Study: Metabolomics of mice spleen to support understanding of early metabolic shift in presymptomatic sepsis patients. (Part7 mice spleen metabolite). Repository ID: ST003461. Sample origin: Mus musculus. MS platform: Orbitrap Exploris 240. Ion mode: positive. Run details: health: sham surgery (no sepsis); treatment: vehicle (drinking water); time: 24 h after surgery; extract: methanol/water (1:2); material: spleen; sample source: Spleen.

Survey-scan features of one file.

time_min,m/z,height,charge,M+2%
6.22,394.197,4.7e5,-,-
6.22,326.169,4.6e5,-,-
6.22,669.304,4.5e5,-,-
6.22,529.303,2.8e5,-,-
6.22,663.613,2.7e5,-,-
6.23,763.082,1.1e6,3,-
6.23,507.724,9.8e5,2,-
6.23,572.813,9.3e5,-,-
6.23,308.197,8.1e5,-,-
6.23,561.789,6.2e5,-,-
6.23,389.240,6.1e5,-,-
6.23,792.404,5.2e5,-,-
6.23,572.562,4.9e5,-,-
6.23,607.330,4.2e5,3,-
6.23,647.731,4.2e5,-,-
6.23,906.725,3.9e5,-,-
6.23,906.524,3.9e5,-,-
6.23,705.739,3.7e5,-,-
6.23,456.269,2.9e5,-,-
6.23,338.171,2.8e5,-,-
6.24,500.356,1.6e6,-,-
6.24,263.142,1.5e6,-,-
6.24,553.572,1.1e6,2,-
6.24,485.771,8.7e5,-,-
6.24,866.898,7.4e5,-,-
6.24,866.698,7.0e5,-,-
6.24,867.099,6.5e5,-,-
6.24,725.663,5.5e5,-,-
6.24,463.724,5.0e5,2,-
6.24,867.299,4.7e5,-,-
6.24,722.158,4.0e5,-,-
6.24,721.908,3.7e5,2,-
6.24,333.156,3.6e5,-,-
6.24,725.412,3.4e5,-,-
6.24,739.430,3.1e5,-,-
6.24,578.129,2.7e5,-,-
6.25,261.127,2.1e6,-,-
6.25,553.822,1.2e6,-,-
6.25,314.207,8.3e5,-,-
6.25,625.788,8.3e5,2,-
